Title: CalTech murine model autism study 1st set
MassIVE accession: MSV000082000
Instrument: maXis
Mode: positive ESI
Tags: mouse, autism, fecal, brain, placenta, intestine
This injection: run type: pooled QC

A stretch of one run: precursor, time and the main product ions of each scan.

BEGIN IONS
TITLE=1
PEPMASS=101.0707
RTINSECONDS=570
101.072 100
98.984 6
98.009 7
92.950 6
79.020 18
END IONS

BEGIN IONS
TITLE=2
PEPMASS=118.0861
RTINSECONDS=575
118.086 100
94.941 9
END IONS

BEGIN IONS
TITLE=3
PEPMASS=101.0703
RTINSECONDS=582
101.070 100
98.007 11
END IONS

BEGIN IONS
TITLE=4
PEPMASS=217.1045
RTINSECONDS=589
217.104 100
194.959 5
176.952 6
146.085 4
134.931 6
133.929 5
82.948 10
80.947 13
END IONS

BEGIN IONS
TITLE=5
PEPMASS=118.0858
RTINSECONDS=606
118.086 100
114.977 7
END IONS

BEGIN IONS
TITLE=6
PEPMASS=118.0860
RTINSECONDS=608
118.086 100
103.956 5
END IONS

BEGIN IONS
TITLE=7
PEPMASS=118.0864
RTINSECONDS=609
118.086 100
83.049 7
END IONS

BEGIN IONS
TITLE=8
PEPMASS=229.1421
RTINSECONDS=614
229.140 100
204.986 5
189.121 7
186.977 6
186.931 6
184.891 20
182.895 8
146.954 3
144.986 3
129.966 7
127.965 4
118.965 7
117.976 3
115.959 9
114.059 12
90.978 7
END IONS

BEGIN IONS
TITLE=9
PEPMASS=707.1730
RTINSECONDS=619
707.165 100
705.469 7
704.781 6
690.501 7
574.600 6
557.917 5
472.977 5
470.709 5
462.692 5
447.705 5
406.755 6
360.045 6
357.095 6
346.799 6
336.980 5
320.994 4
297.069 6
274.915 4
244.848 4
186.077 6
184.066 6
149.042 5
END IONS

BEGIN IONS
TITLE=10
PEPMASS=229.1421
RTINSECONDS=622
229.139 100
201.121 7
184.894 8
173.064 13
169.076 7
160.110 11
END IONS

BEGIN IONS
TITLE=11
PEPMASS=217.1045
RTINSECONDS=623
217.105 100
177.064 8
133.931 15
80.938 7
END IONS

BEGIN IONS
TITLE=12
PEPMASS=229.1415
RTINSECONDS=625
229.143 100
211.042 3
204.989 3
201.119 3
187.009 4
174.092 3
164.960 5
164.928 3
163.970 3
160.998 3
160.100 5
148.088 11
145.960 3
129.967 3
END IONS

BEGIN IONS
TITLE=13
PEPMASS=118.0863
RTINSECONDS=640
118.086 100
102.943 5
END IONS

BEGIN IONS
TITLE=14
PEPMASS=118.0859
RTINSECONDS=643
118.085 100
94.942 5
END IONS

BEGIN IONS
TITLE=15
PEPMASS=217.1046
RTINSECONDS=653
217.102 100
194.962 8
178.127 4
174.953 9
173.110 5
160.115 6
157.029 5
153.935 6
135.914 6
80.950 15
END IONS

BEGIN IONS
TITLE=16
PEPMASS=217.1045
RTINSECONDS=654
217.106 100
176.952 5
176.076 8
151.944 5
148.934 5
147.096 7
135.930 14
133.974 5
112.049 8
90.977 6
81.043 8
80.947 10
END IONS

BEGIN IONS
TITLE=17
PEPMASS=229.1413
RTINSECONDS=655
229.140 100
222.088 6
211.126 5
210.090 5
184.887 8
170.971 9
163.969 20
162.905 4
141.982 5
133.969 7
129.969 7
120.972 5
119.975 6
108.031 5
88.111 10
80.930 3
END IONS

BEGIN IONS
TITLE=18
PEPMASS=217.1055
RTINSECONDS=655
217.105 100
174.958 9
171.920 5
153.932 5
90.975 12
80.948 24
END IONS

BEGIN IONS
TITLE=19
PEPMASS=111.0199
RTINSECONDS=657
109.018 18
106.014 19
100.949 8
100.011 19
98.011 7
97.009 100
91.007 9
89.003 8
88.005 47
84.045 8
83.998 17
END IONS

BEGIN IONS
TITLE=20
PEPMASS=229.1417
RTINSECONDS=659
229.142 100
189.113 7
187.922 9
163.964 8
163.035 8
159.948 10
148.085 16
145.050 10
130.975 11
119.977 6
END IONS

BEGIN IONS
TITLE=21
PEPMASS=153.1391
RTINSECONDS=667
153.137 100
108.085 6
END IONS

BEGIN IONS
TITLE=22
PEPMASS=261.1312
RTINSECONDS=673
261.132 100
238.879 14
220.873 15
204.081 11
189.092 17
185.899 13
184.042 9
177.099 18
153.106 10
144.089 15
136.007 10
135.074 12
END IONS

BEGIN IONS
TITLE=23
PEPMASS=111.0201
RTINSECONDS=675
111.018 14
109.021 46
108.971 9
108.855 8
108.016 14
107.013 13
106.016 80
100.014 73
97.010 100
91.011 16
89.003 14
88.004 70
79.995 13
END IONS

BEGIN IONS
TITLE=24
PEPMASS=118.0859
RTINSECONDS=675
118.085 100
88.028 10
END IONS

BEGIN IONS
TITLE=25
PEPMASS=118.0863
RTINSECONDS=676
118.086 100
76.935 12
END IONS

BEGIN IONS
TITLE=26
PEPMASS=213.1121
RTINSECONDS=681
213.112 100
211.119 6
142.093 8
132.061 8
END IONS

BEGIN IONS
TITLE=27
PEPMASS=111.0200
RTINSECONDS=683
109.016 32
100.011 48
98.002 8
97.010 100
94.082 12
89.002 11
88.004 39
79.995 8
END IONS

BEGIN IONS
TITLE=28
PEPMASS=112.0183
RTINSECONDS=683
110.015 10
109.015 8
109.000 9
107.016 24
106.014 64
105.943 6
101.011 5
100.069 5
100.012 19
98.006 48
97.010 100
93.958 7
92.005 9
91.004 9
89.077 11
89.001 8
88.005 65
END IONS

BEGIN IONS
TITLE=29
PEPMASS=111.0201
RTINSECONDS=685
109.021 17
108.973 13
107.010 11
106.014 60
100.017 31
98.962 13
98.008 43
97.011 100
84.081 24
83.998 22
END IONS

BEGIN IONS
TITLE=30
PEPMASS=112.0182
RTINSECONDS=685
110.016 7
109.020 17
107.013 22
106.015 50
104.929 6
102.915 6
100.111 6
100.012 33
98.007 49
97.010 100
89.003 19
88.004 32
87.981 8
END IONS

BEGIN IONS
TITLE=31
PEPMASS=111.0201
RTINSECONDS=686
111.018 13
109.018 30
107.012 18
106.124 5
106.045 8
106.016 61
103.949 11
101.075 6
100.018 31
98.007 31
97.009 100
88.002 40
82.938 5
78.997 18
END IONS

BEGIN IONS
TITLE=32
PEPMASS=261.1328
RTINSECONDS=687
261.132 100
251.896 7
218.928 10
218.079 9
215.129 11
211.890 6
184.889 17
177.004 5
174.009 10
90.958 11
80.950 20
END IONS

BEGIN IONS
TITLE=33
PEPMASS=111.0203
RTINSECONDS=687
109.016 21
106.012 55
100.013 51
100.000 29
98.000 13
97.010 100
92.048 10
89.000 26
88.005 63
84.943 6
78.997 23
END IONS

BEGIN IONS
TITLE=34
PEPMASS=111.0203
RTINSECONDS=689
109.017 38
107.011 31
106.013 28
101.949 9
100.070 10
100.033 11
100.013 19
97.103 9
97.009 100
89.002 12
88.003 25
78.999 10
END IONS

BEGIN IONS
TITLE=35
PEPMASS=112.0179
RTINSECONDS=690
110.016 11
109.011 7
107.014 21
106.014 83
101.012 13
100.104 9
100.013 29
98.011 16
97.990 12
97.910 13
97.076 16
97.009 100
96.885 7
90.003 11
89.003 19
88.005 49
END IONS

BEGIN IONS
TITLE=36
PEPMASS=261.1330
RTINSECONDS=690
261.131 100
259.085 9
245.064 10
237.886 9
231.878 12
228.886 9
220.867 10
190.098 8
180.881 17
175.027 10
122.079 10
110.056 14
105.948 10
80.950 22
END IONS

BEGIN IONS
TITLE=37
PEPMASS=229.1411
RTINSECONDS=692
229.141 100
187.071 6
186.981 8
184.888 14
167.108 10
147.947 5
146.958 5
142.987 5
128.961 8
126.974 6
END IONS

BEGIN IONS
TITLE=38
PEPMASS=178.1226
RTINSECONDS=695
178.124 100
171.948 16
170.207 15
161.105 8
160.078 10
153.938 11
121.076 7
119.049 19
80.948 7
END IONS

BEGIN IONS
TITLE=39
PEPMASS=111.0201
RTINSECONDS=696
111.021 61
109.103 14
109.018 100
106.016 90
100.012 42
98.996 17
97.010 80
96.985 35
88.005 59
83.995 27
79.002 21
END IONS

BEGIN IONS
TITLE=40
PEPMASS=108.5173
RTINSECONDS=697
108.513 97
106.012 81
99.511 100
END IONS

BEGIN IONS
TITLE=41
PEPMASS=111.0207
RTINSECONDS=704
109.018 42
107.014 16
106.014 59
101.952 12
98.007 23
97.009 100
88.004 70
END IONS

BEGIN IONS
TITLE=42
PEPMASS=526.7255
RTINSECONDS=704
454.795 10
404.773 10
403.236 10
358.847 10
356.816 9
344.791 9
326.880 10
302.869 11
302.047 9
258.814 10
258.155 12
250.875 14
247.978 12
226.933 13
208.916 21
190.902 100
190.857 14
180.957 9
180.872 11
162.999 10
158.967 19
80.947 8
END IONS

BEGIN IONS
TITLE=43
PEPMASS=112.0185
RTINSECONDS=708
110.015 7
109.991 6
109.021 26
109.003 7
101.012 18
100.013 10
98.006 23
97.010 100
96.871 7
89.001 10
88.005 56
END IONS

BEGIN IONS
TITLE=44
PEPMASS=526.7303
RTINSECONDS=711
524.286 10
508.492 10
433.781 10
386.973 16
360.738 10
356.028 11
352.801 12
342.779 10
271.320 10
256.820 10
233.024 10
226.945 17
208.916 27
206.890 11
190.902 100
190.781 16
184.887 27
157.000 10
156.015 10
146.021 10
135.007 13
80.946 29
END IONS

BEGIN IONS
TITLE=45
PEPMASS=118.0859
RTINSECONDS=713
118.085 100
104.941 13
END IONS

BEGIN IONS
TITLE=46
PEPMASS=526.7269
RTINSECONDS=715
524.871 10
502.996 12
491.236 8
490.800 10
447.887 9
444.910 8
402.725 8
342.799 12
332.841 9
323.820 12
291.983 8
286.754 9
218.915 8
216.929 11
216.099 9
208.917 26
206.900 10
190.901 100
184.894 8
170.022 9
82.945 9
80.947 10
END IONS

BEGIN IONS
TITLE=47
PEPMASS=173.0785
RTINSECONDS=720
173.077 100
131.083 5
130.061 24
END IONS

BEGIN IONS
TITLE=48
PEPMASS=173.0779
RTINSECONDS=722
173.078 100
145.083 6
130.062 25
END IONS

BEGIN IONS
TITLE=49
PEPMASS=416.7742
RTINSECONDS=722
415.228 22
374.939 9
302.748 9
298.973 11
296.998 8
282.823 7
249.100 8
243.846 9
230.940 12
217.095 16
215.112 8
208.912 7
206.891 17
184.889 17
179.108 11
172.993 12
163.003 9
131.030 9
95.087 13
90.976 10
82.946 27
80.948 100
END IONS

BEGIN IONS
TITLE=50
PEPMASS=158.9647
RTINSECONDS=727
158.965 8
144.083 4
119.062 6
116.043 4
90.976 100
END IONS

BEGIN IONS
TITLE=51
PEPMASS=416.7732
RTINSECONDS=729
415.206 16
414.321 14
393.009 8
389.251 10
372.076 8
370.738 9
310.090 8
300.811 13
294.955 10
248.865 14
247.876 12
236.073 8
210.868 8
208.908 19
190.897 14
184.886 23
182.899 14
107.942 10
104.996 7
90.976 10
82.945 8
80.947 100
END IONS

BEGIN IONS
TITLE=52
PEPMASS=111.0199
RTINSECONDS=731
109.020 54
106.014 69
97.010 100
88.004 87
82.065 23
END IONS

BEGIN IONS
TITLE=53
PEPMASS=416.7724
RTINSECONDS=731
414.275 8
380.923 7
374.100 7
373.161 7
359.214 7
359.049 7
358.944 7
357.153 8
258.883 12
250.823 7
244.842 7
242.853 7
216.920 7
203.959 11
190.901 19
185.895 10
184.889 14
138.906 7
123.943 11
90.980 9
82.944 13
80.949 100
END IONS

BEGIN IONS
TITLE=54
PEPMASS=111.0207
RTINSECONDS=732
111.018 12
109.021 60
109.005 19
107.014 17
106.014 48
100.015 23
98.005 18
97.010 100
88.003 28
84.994 14
END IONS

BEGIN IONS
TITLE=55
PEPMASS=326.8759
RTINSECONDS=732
325.024 13
286.900 10
286.858 11
281.160 11
279.903 11
263.856 11
261.895 47
256.885 12
251.904 12
251.010 10
245.880 11
243.886 19
240.878 11
233.901 11
233.864 11
220.876 11
220.091 12
211.887 12
190.901 10
158.961 44
90.976 100
82.946 13
END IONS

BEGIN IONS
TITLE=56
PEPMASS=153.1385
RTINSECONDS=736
153.141 100
135.927 6
84.079 5
END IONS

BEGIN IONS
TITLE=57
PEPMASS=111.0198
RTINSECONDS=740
108.893 13
106.015 100
100.020 53
99.127 39
98.006 27
97.009 33
89.001 35
88.002 47
END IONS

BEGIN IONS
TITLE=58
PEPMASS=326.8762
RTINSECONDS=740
325.272 17
306.924 16
284.908 20
281.904 15
279.909 53
263.894 20
261.896 72
258.892 21
244.945 20
237.897 15
233.905 22
221.864 15
198.867 14
194.875 11
158.993 11
158.964 44
148.937 17
140.906 11
138.129 13
107.966 17
90.975 100
83.082 15
END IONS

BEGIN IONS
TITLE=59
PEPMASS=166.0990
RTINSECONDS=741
166.097 100
149.084 17
148.088 25
140.085 13
126.069 7
125.090 7
124.894 5
124.086 53
119.956 10
108.042 5
84.082 14
84.043 9
80.948 7
END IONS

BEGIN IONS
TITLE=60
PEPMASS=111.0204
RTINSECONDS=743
106.015 63
100.018 22
97.010 100
93.001 15
88.006 19
78.999 44
END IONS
